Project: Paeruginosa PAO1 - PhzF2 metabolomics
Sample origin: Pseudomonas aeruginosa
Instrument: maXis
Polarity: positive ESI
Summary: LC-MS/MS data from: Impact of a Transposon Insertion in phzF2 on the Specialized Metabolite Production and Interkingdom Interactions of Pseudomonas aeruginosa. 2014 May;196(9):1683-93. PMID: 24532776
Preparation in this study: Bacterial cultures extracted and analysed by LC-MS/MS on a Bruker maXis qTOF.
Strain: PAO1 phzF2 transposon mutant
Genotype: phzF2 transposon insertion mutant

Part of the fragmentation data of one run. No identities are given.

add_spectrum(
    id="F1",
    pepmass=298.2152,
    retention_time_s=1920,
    msms=[(298.2159, 1000), (159.0686, 938), (172.0764, 641), (173.0795, 221), (146.0642, 115), (186.0878, 103), (199.0994, 97), (212.1077, 85), (183.0677, 76), (103.0714, 71), (171.9271, 71), (228.1401, 71), (160.0711, 68), (200.1093, 68), (210.0916, 68), (174.0874, 65), (184.0767, 65), (117.9627, 62)]
)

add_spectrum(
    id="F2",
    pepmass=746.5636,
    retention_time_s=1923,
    msms=[(605.5494, 1000), (606.5578, 275), (607.5563, 183), (184.0730, 153), (274.0869, 92), (341.3063, 86), (308.2970, 83), (521.5167, 80), (135.1176, 76), (124.0163, 73), (158.9981, 67), (128.9514, 61), (135.0067, 61), (167.1765, 58), (740.8369, 58), (340.2807, 55), (339.2874, 52), (265.2547, 46)]
)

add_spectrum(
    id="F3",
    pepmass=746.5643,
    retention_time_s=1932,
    msms=[(605.5505, 1000), (606.5610, 511), (265.2526, 265), (607.5463, 184), (308.2964, 136), (184.0724, 129), (342.3094, 121), (267.2668, 110), (339.2898, 110), (603.5538, 110), (310.3141, 96), (311.3147, 92), (124.0209, 88), (205.1977, 85), (410.8551, 85), (96.0883, 77), (107.0889, 77), (163.1596, 74)]
)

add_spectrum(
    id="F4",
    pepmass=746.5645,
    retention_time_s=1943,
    msms=[(605.5502, 1000), (606.5547, 550), (308.2964, 164), (184.0724, 142), (339.2919, 107), (247.2390, 91), (149.1371, 67), (265.2585, 67), (195.0107, 64), (427.2289, 56), (607.5568, 56), (121.0954, 51), (200.9543, 51), (264.2615, 51), (268.2620, 51), (293.2773, 51), (645.4557, 51), (123.1156, 48)]
)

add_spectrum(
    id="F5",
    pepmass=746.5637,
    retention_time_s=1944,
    msms=[(605.5473, 1000), (606.5522, 622), (109.1003, 111), (184.0726, 101), (339.2850, 98), (607.5501, 98), (312.3295, 85), (268.2688, 81), (139.0521, 78), (308.2904, 78), (606.1751, 75), (608.5599, 75), (361.2791, 72), (406.9390, 72), (502.5089, 72), (173.0191, 68), (95.0872, 65), (158.9632, 65)]
)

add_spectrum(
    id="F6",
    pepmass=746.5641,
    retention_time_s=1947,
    msms=[(605.5521, 1000), (606.5506, 450), (270.9789, 125), (267.2666, 121), (184.0730, 118), (265.2534, 111), (200.9496, 107), (607.5588, 96), (124.9995, 93), (312.8114, 93), (262.8578, 86), (95.0854, 82), (482.3171, 82), (109.1046, 79), (308.2975, 79), (446.3190, 75), (125.0261, 71), (153.1660, 71)]
)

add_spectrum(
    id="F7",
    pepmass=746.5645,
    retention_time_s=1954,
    msms=[(605.5505, 1000), (606.5526, 558), (265.2508, 194), (607.5657, 147), (342.3073, 97), (489.4059, 93), (308.3054, 89), (149.1323, 85), (200.9520, 85), (216.0732, 85), (333.0830, 85), (101.0948, 81), (604.1300, 81), (168.1910, 78), (310.3102, 78), (127.1089, 74), (132.9882, 74), (268.2653, 74)]
)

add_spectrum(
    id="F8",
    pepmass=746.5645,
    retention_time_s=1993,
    msms=[(605.5499, 1000), (606.5555, 341), (184.0744, 113), (607.5572, 104), (310.3089, 77), (200.9525, 70), (265.2541, 70), (341.3037, 70), (267.2691, 68), (133.0888, 58), (136.0134, 58), (270.9747, 58), (141.1298, 53), (464.3232, 51), (134.9973, 49), (198.0515, 49), (447.3178, 49), (340.2954, 47)]
)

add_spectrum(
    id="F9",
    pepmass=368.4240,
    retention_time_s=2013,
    msms=[(368.4265, 1000), (114.0609, 103), (145.0184, 81), (199.0547, 74), (366.7078, 55)]
)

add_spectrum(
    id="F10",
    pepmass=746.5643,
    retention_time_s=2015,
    msms=[(605.5497, 1000), (606.5515, 573), (184.0744, 212), (308.2987, 143), (341.3051, 115), (607.5700, 109), (200.9536, 95), (336.9402, 92), (268.9362, 89), (267.2615, 86), (339.2856, 86), (264.2838, 75), (153.1310, 66), (421.2831, 66), (168.0659, 63), (193.1904, 63), (95.0831, 60), (177.1625, 60)]
)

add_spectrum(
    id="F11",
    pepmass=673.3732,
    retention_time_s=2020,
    msms=[(673.3774, 1000), (315.1031, 405), (381.2589, 279), (503.2453, 247), (527.3185, 190), (138.0565, 162), (212.1335, 130), (171.1459, 105), (316.1102, 105), (382.2591, 105), (188.0787, 93), (121.1018, 89), (168.0696, 85), (173.1442, 85), (200.9589, 85), (211.1298, 85), (145.0591, 81), (504.2379, 81)]
)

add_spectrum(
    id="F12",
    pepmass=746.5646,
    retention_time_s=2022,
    msms=[(605.5527, 1000), (606.5566, 282), (265.2531, 175), (339.2913, 175), (607.5472, 172), (158.9629, 156), (308.2967, 129), (200.9513, 117), (267.2652, 107), (268.2683, 107), (608.5548, 101), (97.1024, 89), (603.5355, 77), (163.1517, 74), (95.0851, 71), (123.1167, 71), (309.2954, 68), (309.9860, 64)]
)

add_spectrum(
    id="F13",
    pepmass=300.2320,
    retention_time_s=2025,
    msms=[(300.2329, 1000), (159.0692, 126), (172.0772, 109), (184.0767, 53), (185.0839, 50), (298.2161, 35), (160.0757, 33), (173.0776, 28), (111.0526, 19), (187.1025, 19), (105.0306, 18), (160.1005, 16), (106.0377, 15), (186.0911, 15), (199.0946, 15), (214.1238, 15), (228.1341, 15), (168.0836, 14)]
)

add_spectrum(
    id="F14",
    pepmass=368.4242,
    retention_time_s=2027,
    msms=[(368.4254, 1000), (335.0781, 42), (139.0495, 34), (109.1085, 30), (128.0656, 30), (101.0407, 28), (143.0046, 28), (221.1118, 28)]
)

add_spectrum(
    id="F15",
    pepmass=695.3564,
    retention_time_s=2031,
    msms=[(525.2277, 1000), (695.3575, 300), (526.2305, 178), (184.0809, 71), (527.2247, 65), (158.9685, 50), (543.2274, 48), (264.2649, 42), (593.2414, 42), (233.1178, 40), (288.9243, 34)]
)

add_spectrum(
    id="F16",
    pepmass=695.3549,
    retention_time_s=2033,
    msms=[(525.2299, 1000), (695.3570, 460), (526.2331, 378), (385.2277, 62), (525.3087, 62), (126.0597, 58), (367.2371, 58), (527.2309, 58), (362.9288, 51), (413.2729, 51), (215.0953, 44), (177.0174, 42), (251.0463, 42), (286.9007, 42), (336.9300, 42), (505.2046, 42), (543.2543, 42)]
)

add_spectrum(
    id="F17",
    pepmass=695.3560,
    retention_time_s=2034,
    msms=[(525.2283, 1000), (695.3590, 533), (526.2331, 287), (543.2418, 50), (215.0993, 48), (440.3363, 48), (525.1611, 48), (526.3055, 48), (528.2322, 45), (309.2660, 43), (385.2241, 43), (233.1122, 41), (385.0602, 41), (524.7238, 39), (575.4923, 39), (379.1669, 37), (251.0462, 33), (313.2781, 27)]
)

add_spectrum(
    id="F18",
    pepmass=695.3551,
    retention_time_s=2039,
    msms=[(525.2288, 1000), (695.3553, 408), (526.2368, 250), (527.2331, 115), (308.1089, 43), (215.1015, 41), (693.4575, 41), (387.2551, 39), (401.0354, 39), (115.0931, 37), (523.8802, 37), (123.1166, 35), (168.0748, 35), (227.2143, 35), (425.1760, 35), (525.3193, 35), (251.0507, 26)]
)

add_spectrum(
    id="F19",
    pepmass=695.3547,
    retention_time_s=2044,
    msms=[(525.2255, 1000), (695.3592, 600), (526.2330, 492), (527.2359, 167), (216.9272, 128), (385.2290, 84), (524.4311, 75), (273.1789, 72), (381.1519, 66), (375.1355, 63), (226.9567, 60), (544.2374, 60), (255.1485, 57), (251.0554, 54), (288.9229, 51), (528.2482, 39)]
)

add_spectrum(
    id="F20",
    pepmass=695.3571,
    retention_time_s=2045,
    msms=[(525.2277, 1000), (695.3642, 282), (526.2314, 255), (313.2679, 96), (233.1056, 88), (527.2395, 77), (138.0594, 69), (173.0816, 61), (150.0125, 59), (284.9166, 59), (379.1722, 59), (528.2584, 59), (385.2466, 56), (215.1008, 53), (216.9214, 53), (251.0531, 53), (353.9800, 53), (356.9115, 53)]
)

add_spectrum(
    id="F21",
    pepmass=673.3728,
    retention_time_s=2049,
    msms=[(673.3763, 1000), (381.2601, 362), (527.3176, 203), (382.2635, 201), (138.0538, 127), (265.2744, 96), (504.2448, 96), (186.0785, 90), (315.1043, 85), (137.1081, 71), (211.1186, 68), (503.2476, 68), (169.0488, 62), (335.0020, 62), (670.4188, 59), (129.9900, 56), (168.0658, 54), (200.9536, 54)]
)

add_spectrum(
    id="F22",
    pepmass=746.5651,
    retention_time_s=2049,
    msms=[(605.5510, 1000), (606.5526, 436), (607.5560, 174), (184.0739, 144), (308.3030, 97), (200.9541, 94), (158.9670, 84), (265.2593, 84), (336.9324, 71), (309.3007, 69), (265.3003, 56), (266.2625, 54), (606.8262, 54), (133.0891, 49), (216.0628, 49), (607.1348, 49), (608.5516, 49), (141.1773, 47)]
)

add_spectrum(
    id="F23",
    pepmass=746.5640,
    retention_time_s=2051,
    msms=[(605.5529, 1000), (606.5568, 385), (607.5601, 168), (265.2547, 138), (341.2982, 108), (184.0753, 103), (482.3369, 54), (135.1131, 49), (247.2455, 47), (200.9532, 45), (268.9499, 45), (264.2747, 43), (285.2763, 43), (604.7709, 43), (267.2666, 41), (331.1229, 41), (465.3061, 41), (603.5135, 41)]
)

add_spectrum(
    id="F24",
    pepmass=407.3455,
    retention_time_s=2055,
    msms=[(184.0739, 1000), (264.2722, 477), (185.0767, 215), (265.2707, 215), (230.0377, 92), (142.1263, 88), (348.2205, 85), (125.0037, 77), (176.0662, 77), (262.2480, 65), (405.2756, 50)]
)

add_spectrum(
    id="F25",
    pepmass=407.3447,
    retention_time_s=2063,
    msms=[(184.0735, 1000), (264.2675, 333), (265.2743, 115), (166.0265, 84), (135.0023, 69), (104.1076, 62), (342.2753, 59), (185.0760, 56)]
)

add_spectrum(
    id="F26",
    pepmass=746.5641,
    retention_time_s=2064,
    msms=[(605.5516, 1000), (606.5541, 352), (607.5635, 134), (339.2924, 106), (184.0744, 95), (265.2518, 77), (226.9484, 65), (200.9489, 62), (308.2941, 57), (341.2988, 55), (270.9750, 54), (464.3104, 52), (168.0645, 42), (135.1152, 40), (604.9117, 40), (309.3008, 39), (109.0960, 37), (472.9237, 37)]
)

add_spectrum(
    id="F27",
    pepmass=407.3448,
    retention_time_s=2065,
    msms=[(184.0747, 1000), (264.2689, 595), (265.2752, 153), (111.1219, 115), (161.1439, 107), (185.0762, 103), (203.1149, 95), (125.0014, 73), (135.0066, 73), (177.1626, 73), (233.2332, 73)]
)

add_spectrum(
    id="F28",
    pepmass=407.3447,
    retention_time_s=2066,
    msms=[(184.0732, 1000), (264.2708, 789), (265.2745, 240), (185.0802, 208), (249.1592, 86), (289.1241, 79), (332.1871, 79), (113.0565, 68), (161.1314, 68), (223.1714, 68), (282.2881, 68), (405.2596, 68), (125.0036, 50)]
)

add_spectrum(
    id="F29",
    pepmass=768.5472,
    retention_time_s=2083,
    msms=[(226.9505, 1000), (164.0094, 454), (120.9665, 250), (294.9374, 204), (605.5746, 196), (768.5490, 196), (725.5164, 158), (726.5016, 150), (184.0737, 146), (158.9635, 142), (362.9242, 129), (627.5334, 125), (227.9570, 121), (146.0019, 100), (163.9604, 100), (430.9115, 100), (204.0484, 96), (498.9155, 96)]
)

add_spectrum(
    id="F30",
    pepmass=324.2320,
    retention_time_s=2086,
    msms=[(324.2319, 1000), (198.0917, 850), (159.0683, 569), (173.0813, 562), (172.0764, 458), (184.0747, 412), (160.0757, 386), (186.0908, 281), (185.0846, 235), (183.0651, 229), (199.0967, 209), (158.0692, 177), (131.1031, 163), (170.0734, 157), (225.1161, 150), (145.0508, 124), (182.1007, 124), (212.1086, 124)]
)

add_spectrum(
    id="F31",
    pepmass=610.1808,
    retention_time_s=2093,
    msms=[(355.0707, 1000), (299.0634, 329), (357.0726, 302), (239.0969, 278), (221.0847, 254), (356.0706, 210), (135.0031, 187), (285.0107, 175), (281.0544, 159), (418.9980, 123), (300.0627, 119), (358.0621, 115), (100.0876, 107), (226.9627, 107), (346.9708, 107), (416.0411, 99), (165.0749, 87), (175.1359, 83)]
)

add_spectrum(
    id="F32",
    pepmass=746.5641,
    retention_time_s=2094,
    msms=[(605.5508, 1000), (606.5565, 324), (607.5510, 140), (184.0728, 97), (265.2531, 85), (339.2900, 78), (308.2925, 76), (309.2898, 76), (226.9494, 70), (608.5495, 68), (483.3262, 56), (338.2410, 54), (464.3118, 52), (267.2635, 48), (185.0756, 47), (249.2532, 45), (268.2813, 45), (472.3660, 45)]
)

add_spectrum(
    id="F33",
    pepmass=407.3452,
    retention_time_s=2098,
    msms=[(184.0742, 1000), (264.2694, 505), (265.2716, 215), (185.0788, 124), (135.0016, 121), (405.3045, 91), (370.2686, 85), (121.1030, 78), (323.1891, 68), (119.0821, 65), (153.0083, 65), (264.7338, 65), (266.2825, 65), (93.0679, 62), (104.1057, 62), (124.9969, 62), (405.2618, 59), (339.1532, 42)]
)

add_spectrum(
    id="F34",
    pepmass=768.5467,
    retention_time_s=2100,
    msms=[(164.0074, 1000), (226.9509, 600), (627.5382, 413), (294.9384, 400), (158.9671, 234), (768.5527, 234), (120.9663, 221), (726.5053, 192), (631.5414, 128), (430.9110, 115), (128.9605, 106), (725.5084, 106), (291.9269, 102), (90.9812, 98), (362.9236, 98), (410.2423, 94), (629.5413, 94), (182.0191, 85)]
)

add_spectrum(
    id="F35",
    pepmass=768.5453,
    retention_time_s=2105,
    msms=[(164.0084, 1000), (226.9523, 494), (294.9370, 332), (362.9295, 249), (120.9670, 245), (768.5501, 183), (158.9614, 178), (264.2678, 158), (627.5265, 120), (725.5064, 120), (145.9983, 116), (182.0202, 100), (200.9556, 100), (726.5126, 100), (163.8865, 95), (727.5225, 91), (274.1043, 87), (430.9122, 87)]
)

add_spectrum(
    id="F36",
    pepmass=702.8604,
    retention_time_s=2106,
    msms=[(226.9522, 1000), (355.0705, 420), (158.9653, 339), (359.0310, 257), (429.0817, 249), (294.9414, 241), (299.0627, 237), (356.0667, 214), (357.0670, 160), (563.5376, 152), (371.0957, 140), (358.0695, 136), (223.0624, 132), (227.0197, 128), (564.5410, 128), (90.9812, 113), (360.0325, 105), (149.0483, 101)]
)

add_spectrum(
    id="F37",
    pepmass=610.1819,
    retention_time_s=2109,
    msms=[(355.0717, 1000), (239.0942, 280), (356.0711, 272), (299.0606, 269), (221.0862, 202), (301.0605, 179), (240.0965, 146), (266.9984, 146), (489.0594, 138), (285.0069, 131), (226.9573, 123), (281.0573, 116), (419.9914, 116), (418.9969, 112), (238.8792, 108), (373.0811, 108), (266.9387, 101), (402.9800, 101)]
)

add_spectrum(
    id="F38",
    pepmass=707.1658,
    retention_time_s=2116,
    msms=[(707.1692, 1000), (226.9545, 185), (564.5305, 117), (223.0631, 114), (365.1353, 104), (359.0275, 97), (268.0043, 91), (358.0675, 84), (365.2003, 81), (132.1043, 70), (228.9679, 70), (281.0496, 70), (285.0203, 67), (301.0573, 67), (356.0733, 67), (373.1056, 67), (163.1490, 64), (169.1978, 64)]
)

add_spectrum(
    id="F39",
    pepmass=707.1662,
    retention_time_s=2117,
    msms=[(707.1736, 1000), (226.9515, 278), (357.0680, 153), (563.5482, 139), (371.1029, 112), (299.0707, 108), (358.0694, 105), (225.0587, 95), (300.0571, 95), (227.9554, 88), (95.0871, 85), (142.1665, 85), (301.0570, 85), (281.0521, 75), (355.0744, 75), (356.0723, 75), (372.1033, 71), (393.0484, 71)]
)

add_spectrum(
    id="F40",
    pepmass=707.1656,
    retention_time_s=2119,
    msms=[(707.1683, 1000), (226.9517, 206), (355.0721, 135), (431.0792, 128), (371.0917, 125), (372.0948, 112), (356.0753, 101), (361.0234, 88), (223.0707, 84), (357.0711, 81), (281.0603, 78), (365.1784, 78), (227.9586, 74), (358.0639, 71), (393.2104, 71), (240.0882, 68), (324.3269, 68), (429.0847, 68)]
)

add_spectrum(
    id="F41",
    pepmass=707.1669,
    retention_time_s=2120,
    msms=[(707.1693, 1000), (361.0451, 163), (373.0997, 135), (223.0576, 132), (563.5405, 125), (357.0643, 108), (358.0645, 104), (282.0510, 90), (183.2079, 87), (564.5185, 83), (158.9662, 80), (449.0906, 80), (224.0664, 76), (341.3053, 76), (565.5498, 76), (363.9253, 73), (365.1321, 73), (429.0926, 73)]
)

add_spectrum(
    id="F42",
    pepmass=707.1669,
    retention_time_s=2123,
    msms=[(707.1680, 1000), (357.0670, 214), (356.0700, 161), (225.0622, 157), (355.0736, 149), (430.0911, 141), (226.9520, 137), (285.0107, 121), (224.0676, 117), (344.0142, 109), (372.0995, 109), (564.5423, 105), (448.1136, 101), (162.0539, 93), (563.5464, 93), (703.3981, 93), (223.0641, 89), (374.0954, 89)]
)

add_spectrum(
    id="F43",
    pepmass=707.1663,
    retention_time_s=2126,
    msms=[(707.1677, 1000), (358.0640, 141), (373.1031, 132), (371.1105, 117), (360.0272, 94), (563.5403, 94), (226.9528, 91), (357.0768, 91), (565.5507, 82), (566.5555, 76), (255.1677, 73), (184.0755, 70), (356.0671, 70), (431.9144, 70), (294.9458, 67), (358.0908, 67), (209.0462, 65), (168.0542, 62)]
)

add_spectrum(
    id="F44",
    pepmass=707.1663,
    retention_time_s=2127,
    msms=[(707.1685, 1000), (564.5380, 177), (356.0747, 168), (299.0589, 133), (226.9501, 130), (365.1373, 123), (223.0666, 117), (300.0648, 108), (357.0692, 95), (360.0247, 95), (565.5754, 89), (431.0831, 85), (358.0668, 82), (167.0606, 79), (133.0820, 76), (225.0346, 76), (362.9262, 73), (228.9530, 70)]
)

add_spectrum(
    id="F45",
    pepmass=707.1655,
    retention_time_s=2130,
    msms=[(707.1679, 1000), (223.0616, 162), (365.1350, 159), (356.0693, 141), (357.0674, 141), (563.5343, 138), (355.0668, 128), (226.9519, 125), (431.0837, 110), (367.1296, 101), (109.1022, 83), (158.9662, 83), (224.0603, 76), (362.0346, 76), (149.0434, 73), (297.0779, 70), (371.1015, 70), (363.9250, 67)]
)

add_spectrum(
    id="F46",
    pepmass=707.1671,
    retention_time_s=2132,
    msms=[(707.1691, 1000), (356.0659, 182), (357.0723, 144), (355.0693, 102), (564.5520, 102), (226.9485, 91), (200.9471, 83), (358.0667, 80), (563.5424, 72), (363.9668, 69), (365.1420, 66), (141.1653, 61), (150.0416, 61), (362.9281, 61), (298.9155, 58), (375.0199, 58), (521.4210, 58), (225.0376, 55)]
)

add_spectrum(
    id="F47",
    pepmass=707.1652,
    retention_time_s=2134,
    msms=[(707.1712, 1000), (226.9523, 182), (357.0674, 148), (358.0729, 131), (223.0642, 117), (224.0673, 112), (563.5381, 103), (184.0781, 95), (156.1949, 92), (300.0691, 92), (355.0708, 92), (360.0267, 92), (431.0827, 92), (301.0597, 87), (356.0720, 84), (434.1154, 81), (287.0017, 75), (430.0889, 75)]
)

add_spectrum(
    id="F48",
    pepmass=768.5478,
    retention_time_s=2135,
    msms=[(226.9506, 1000), (164.0078, 710), (294.9384, 293), (362.9275, 192), (768.5579, 174), (158.9649, 170), (430.9121, 159), (165.0144, 127), (120.9681, 112), (314.0935, 101), (627.5301, 101), (443.2650, 98), (631.5762, 94), (164.1208, 87), (387.2200, 80), (280.8966, 76), (726.5105, 76), (629.5339, 72)]
)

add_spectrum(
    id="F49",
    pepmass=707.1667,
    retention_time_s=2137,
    msms=[(707.1716, 1000), (357.0699, 160), (226.9496, 154), (355.0676, 144), (184.0701, 122), (361.0159, 122), (373.0926, 103), (564.5318, 103), (300.0742, 100), (371.1068, 100), (359.0287, 97), (225.0632, 91), (356.0742, 81), (265.2677, 75), (283.0557, 75), (291.1630, 72), (294.9431, 72), (431.0920, 72)]
)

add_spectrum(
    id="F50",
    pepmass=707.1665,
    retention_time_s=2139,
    msms=[(707.1682, 1000), (355.0741, 134), (357.0683, 132), (356.0756, 88), (371.1064, 84), (358.0768, 78), (224.0659, 74), (223.0658, 70), (373.0943, 68), (301.0569, 64), (365.1340, 62), (431.0895, 62), (563.5386, 58), (359.0369, 56), (564.5269, 54), (300.0633, 51), (169.1981, 49), (298.0787, 47)]
)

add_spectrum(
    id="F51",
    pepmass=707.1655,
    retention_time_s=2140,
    msms=[(707.1675, 1000), (356.0675, 194), (355.0714, 150), (299.0656, 130), (371.1025, 109), (361.0268, 107), (372.1041, 89), (300.0668, 82), (429.0989, 80), (225.0612, 77), (341.0213, 75), (224.0605, 73), (357.0637, 73), (226.9534, 71), (375.0792, 71), (223.0685, 68), (360.0222, 66), (362.0208, 64)]
)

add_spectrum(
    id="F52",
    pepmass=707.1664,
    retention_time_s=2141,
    msms=[(707.1694, 1000), (357.0694, 149), (365.1461, 147), (158.9618, 140), (224.0607, 135), (360.0340, 115), (355.0708, 112), (371.0997, 108), (356.0773, 78), (373.0971, 78), (429.0913, 78), (372.1037, 76), (226.9555, 71), (361.0308, 69), (299.0864, 67), (223.0630, 64), (227.9588, 62), (362.9191, 57)]
)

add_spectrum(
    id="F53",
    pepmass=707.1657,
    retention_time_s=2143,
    msms=[(707.1697, 1000), (355.0704, 213), (365.1282, 149), (226.9542, 139), (357.0686, 139), (373.0971, 121), (225.0483, 106), (356.0745, 104), (300.0633, 94), (371.0985, 89), (299.0592, 84), (372.1086, 84), (227.0388, 82), (295.9474, 79), (223.0637, 74), (224.0658, 72), (431.0970, 67), (359.0336, 64)]
)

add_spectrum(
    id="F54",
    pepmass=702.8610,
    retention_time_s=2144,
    msms=[(371.1009, 1000), (226.9530, 715), (223.0651, 595), (429.0872, 507), (294.9403, 453), (445.1205, 401), (355.0730, 361), (372.1056, 343), (362.9265, 336), (430.9139, 307), (297.0863, 285), (299.0641, 259), (373.1014, 223), (431.0885, 190), (356.0708, 182), (430.0908, 182), (446.1148, 179), (298.0876, 164)]
)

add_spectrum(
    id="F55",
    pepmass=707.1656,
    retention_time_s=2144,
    msms=[(707.1689, 1000), (355.0730, 140), (373.1062, 140), (225.0592, 118), (359.0307, 103), (361.0284, 97), (360.0274, 95), (299.0811, 86), (301.0626, 86), (357.0688, 86), (226.9541, 82), (563.5368, 80), (431.0847, 69), (294.9344, 67), (342.0146, 67), (223.0645, 62), (224.0687, 62), (297.0897, 60)]
)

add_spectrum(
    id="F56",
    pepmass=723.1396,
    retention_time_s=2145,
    msms=[(723.1426, 1000), (226.9514, 419), (184.0764, 292), (158.9629, 276), (579.5329, 270), (563.5400, 203), (578.5292, 175), (270.9808, 171), (133.0866, 162), (430.9099, 152), (472.9045, 121), (721.4466, 117), (465.2155, 111), (720.4887, 108), (362.9280, 105), (666.4976, 92), (200.9557, 89), (213.1224, 86)]
)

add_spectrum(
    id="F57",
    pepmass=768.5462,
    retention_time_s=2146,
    msms=[(164.0081, 1000), (226.9523, 799), (362.9240, 368), (627.5306, 318), (294.9394, 314), (768.5518, 243), (120.9697, 239), (158.9674, 205), (430.9128, 193), (184.0728, 163), (145.9955, 151), (605.5486, 146), (631.5668, 146), (606.5612, 113), (711.5204, 113), (120.0887, 109), (228.9543, 92), (251.1278, 92)]
)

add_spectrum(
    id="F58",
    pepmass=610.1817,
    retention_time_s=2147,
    msms=[(355.0702, 1000), (356.0695, 439), (285.0118, 374), (357.0658, 356), (299.0593, 294), (221.0835, 263), (200.9519, 249), (415.0381, 239), (239.0957, 197), (281.0502, 180), (300.0652, 166), (400.9896, 166), (344.9796, 142), (167.0575, 138), (147.0626, 135), (266.9939, 131), (358.0689, 131), (150.0446, 125)]
)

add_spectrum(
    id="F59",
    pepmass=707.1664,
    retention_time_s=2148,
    msms=[(707.1679, 1000), (357.0701, 163), (356.0708, 133), (223.0624, 122), (224.0599, 106), (299.0669, 97), (373.1033, 91), (355.0706, 67), (361.0316, 67), (563.5399, 65), (225.0639, 60), (565.5553, 57), (226.9520, 50), (430.0843, 50), (285.0126, 45), (300.0696, 44), (566.5654, 44), (159.9774, 40)]
)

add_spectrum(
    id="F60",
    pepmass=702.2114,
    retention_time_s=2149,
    msms=[(226.9526, 1000), (355.0710, 798), (356.0710, 651), (371.1041, 501), (299.0620, 383), (297.0880, 354), (359.0272, 349), (223.0648, 334), (429.0888, 323), (357.0688, 288), (300.0659, 251), (294.9404, 225), (372.1037, 179), (445.1211, 179), (225.0388, 144), (227.2053, 141), (281.0493, 141), (360.0310, 124)]
)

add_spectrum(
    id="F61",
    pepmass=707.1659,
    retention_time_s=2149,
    msms=[(707.1703, 1000), (356.0688, 161), (357.0686, 114), (223.0656, 109), (301.0609, 93), (227.9529, 91), (358.0706, 91), (299.0634, 84), (224.0682, 70), (431.0980, 70), (287.0104, 68), (371.1070, 65), (285.0138, 58), (226.9555, 56), (298.0805, 56), (345.0215, 56), (360.0287, 51), (294.9429, 49)]
)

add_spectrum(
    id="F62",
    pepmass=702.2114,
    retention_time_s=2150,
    msms=[(226.9533, 1000), (355.0701, 886), (223.0625, 381), (430.0916, 381), (429.0900, 281), (357.0676, 270), (371.1012, 265), (297.0822, 251), (299.0604, 228), (356.0715, 190), (294.9390, 182), (362.9254, 180), (225.0617, 159), (285.0114, 156), (359.0314, 148), (360.0244, 146), (167.0554, 143), (372.1003, 132)]
)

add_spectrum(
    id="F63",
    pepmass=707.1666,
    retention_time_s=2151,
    msms=[(707.1705, 1000), (356.0682, 118), (361.0354, 78), (223.0609, 76), (342.0180, 62), (429.1005, 62), (431.0923, 59), (228.9611, 57), (355.0780, 57), (224.0621, 56), (299.0682, 56), (226.9501, 53), (225.0651, 50), (372.0940, 48), (373.0971, 48), (341.0211, 45), (286.0083, 43), (281.0567, 42)]
)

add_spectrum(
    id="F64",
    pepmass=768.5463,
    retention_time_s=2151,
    msms=[(226.9520, 1000), (164.0079, 962), (294.9386, 342), (362.9301, 342), (768.5513, 229), (430.9120, 188), (184.0719, 162), (165.0122, 154), (725.5054, 154), (498.8964, 150), (627.5304, 129), (133.0912, 112), (220.1547, 104), (227.9576, 104), (195.0032, 88), (221.1361, 83), (226.8848, 83), (430.2628, 83)]
)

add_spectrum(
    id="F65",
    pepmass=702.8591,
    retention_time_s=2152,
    msms=[(371.1017, 1000), (372.1029, 806), (226.9519, 533), (429.0875, 467), (445.1231, 429), (297.0827, 415), (362.9264, 380), (355.0693, 371), (373.0993, 333), (167.0558, 275), (356.0691, 232), (447.1127, 214), (294.9407, 203), (223.0633, 200), (430.0893, 191), (299.0775, 186), (431.0876, 180), (430.9115, 148)]
)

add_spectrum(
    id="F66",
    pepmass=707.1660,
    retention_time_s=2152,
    msms=[(707.1672, 1000), (355.0657, 210), (357.0676, 182), (226.9526, 158), (356.0716, 149), (431.0874, 112), (361.0242, 109), (223.0632, 103), (299.0676, 103), (225.0577, 101), (375.0803, 92), (372.1025, 79), (564.5398, 77), (360.0284, 76), (149.0437, 74), (113.1345, 63), (300.0612, 63), (358.0595, 63)]
)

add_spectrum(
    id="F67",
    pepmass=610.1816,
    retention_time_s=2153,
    msms=[(355.0705, 1000), (239.0957, 355), (299.0623, 324), (149.0439, 262), (267.0002, 199), (221.0830, 188), (415.0307, 188), (241.0947, 156), (358.0828, 156), (373.0755, 156), (285.0076, 152), (416.0383, 152), (281.0533, 145), (167.0544, 141), (147.0661, 137), (357.0678, 137), (356.0668, 121), (375.0782, 117)]
)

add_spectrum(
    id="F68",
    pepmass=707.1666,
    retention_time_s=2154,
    msms=[(707.1675, 1000), (357.0687, 184), (355.0714, 129), (356.0707, 105), (223.0629, 103), (564.5458, 91), (226.9526, 78), (225.0628, 65), (431.0809, 59), (358.0713, 57), (371.0972, 57), (429.0927, 56), (361.0264, 52), (281.0463, 51), (300.0580, 51), (299.0649, 49), (226.0437, 48), (373.0976, 48)]
)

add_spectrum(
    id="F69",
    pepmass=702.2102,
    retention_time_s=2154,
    msms=[(226.9519, 1000), (355.0697, 808), (299.0620, 426), (356.0701, 416), (294.9372, 410), (371.1020, 408), (223.0650, 320), (362.9236, 301), (429.0854, 244), (357.0679, 239), (360.0293, 182), (224.0649, 177), (359.0267, 169), (158.9643, 166), (281.0510, 166), (372.1039, 166), (341.0224, 143), (358.0747, 117)]
)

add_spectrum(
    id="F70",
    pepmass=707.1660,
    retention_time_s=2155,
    msms=[(707.1691, 1000), (356.0692, 125), (373.1004, 119), (297.0896, 84), (300.0556, 78), (357.0715, 71), (371.0990, 71), (226.9482, 67), (355.0694, 61), (525.2357, 60), (223.0666, 59), (301.0609, 49), (431.0938, 48), (158.9616, 45), (372.1071, 44), (225.0657, 38), (358.0697, 38), (299.0675, 37)]
)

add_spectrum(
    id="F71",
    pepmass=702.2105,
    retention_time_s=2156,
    msms=[(355.0706, 1000), (223.0634, 572), (226.9533, 519), (356.0696, 469), (299.0651, 397), (371.1031, 352), (429.0910, 328), (297.0811, 270), (359.0289, 258), (224.0648, 256), (357.0644, 194), (285.0121, 189), (158.9656, 170), (294.9407, 163), (430.9128, 153), (362.9230, 144), (373.0968, 141), (361.0211, 132)]
)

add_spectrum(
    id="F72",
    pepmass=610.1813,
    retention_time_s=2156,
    msms=[(355.0703, 1000), (299.0651, 368), (200.9563, 333), (239.0954, 327), (221.0838, 265), (356.0721, 252), (357.0705, 243), (149.0461, 187), (415.0407, 165), (419.9933, 156), (285.0132, 153), (281.0541, 146), (270.9750, 131), (266.9984, 112), (300.0652, 112), (167.0531, 109), (344.9775, 106), (226.9568, 100)]
)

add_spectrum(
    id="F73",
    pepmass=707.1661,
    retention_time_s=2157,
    msms=[(707.1697, 1000), (355.0662, 152), (563.5450, 94), (429.0859, 88), (357.0660, 75), (356.0690, 73), (226.9543, 72), (299.0638, 72), (431.0887, 68), (301.0566, 58), (300.0656, 57), (432.0909, 57), (286.0100, 53), (361.0295, 51), (358.0667, 50), (359.0266, 49), (564.5518, 49), (227.0429, 48)]
)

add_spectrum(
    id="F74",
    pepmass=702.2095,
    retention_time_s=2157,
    msms=[(355.0687, 1000), (226.9518, 786), (371.1013, 447), (223.0632, 401), (299.0636, 374), (294.9361, 257), (429.0895, 257), (372.1045, 228), (359.0284, 223), (297.0851, 212), (281.0531, 178), (430.0931, 171), (341.0095, 144), (362.9243, 128), (445.1269, 128), (357.0695, 121), (285.0078, 118), (149.0469, 114)]
)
